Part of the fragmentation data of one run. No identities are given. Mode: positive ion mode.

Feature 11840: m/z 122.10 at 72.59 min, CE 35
100.93:1 121.88:100

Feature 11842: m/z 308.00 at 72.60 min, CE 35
201.78:8 207.91:2 208.98:3 243.89:37 244.92:4 265.80:33 279.88:71 280.86:2 290.04:8 307.89:100

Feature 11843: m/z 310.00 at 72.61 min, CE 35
201.87:4 203.90:6 208.97:3 243.91:13 245.93:23 246.97:3 267.92:30 281.88:69 292.06:4 309.84:100

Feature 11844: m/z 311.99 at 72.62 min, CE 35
203.92:8 245.89:29 246.87:3 248.07:11 253.91:3 269.87:28 283.30:3 283.98:68 294.11:10 311.92:100

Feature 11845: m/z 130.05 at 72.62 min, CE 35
83.78:20 101.94:1 109.82:2 111.84:1 121.41:2 129.85:100

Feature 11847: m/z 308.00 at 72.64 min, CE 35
201.86:11 207.91:3 208.91:4 243.89:41 244.90:6 265.83:28 279.91:63 280.78:2 290.06:5 307.91:100

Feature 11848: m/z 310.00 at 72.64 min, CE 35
201.92:4 203.87:7 243.92:11 245.36:5 246.00:23 246.96:3 267.83:37 281.92:72 292.04:3 309.93:100

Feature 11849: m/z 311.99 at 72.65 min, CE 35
113.91:5 203.86:5 245.91:26 247.02:5 247.87:15 269.68:29 283.84:83 294.03:12 295.13:5 311.89:100

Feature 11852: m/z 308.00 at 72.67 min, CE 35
201.89:10 207.98:3 209.06:3 244.00:38 244.94:4 265.90:28 279.95:73 280.95:2 290.01:5 307.94:100

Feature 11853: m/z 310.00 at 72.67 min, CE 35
201.91:4 203.98:7 207.99:2 243.94:14 245.91:26 247.06:2 267.87:33 281.94:65 291.98:3 309.94:100

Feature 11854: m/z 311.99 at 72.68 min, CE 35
203.91:11 205.74:5 245.85:29 247.08:5 247.94:13 266.13:4 269.76:27 283.94:75 294.03:13 311.88:100

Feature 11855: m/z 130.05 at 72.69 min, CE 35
83.79:19 101.98:1 109.84:2 111.91:1 121.45:2 129.84:100

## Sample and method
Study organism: Solanum lycopersicum
MS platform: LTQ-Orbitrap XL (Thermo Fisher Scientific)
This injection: dev stage: stage 1 fruit; tissue: fruit; isolate: KTP001
Title: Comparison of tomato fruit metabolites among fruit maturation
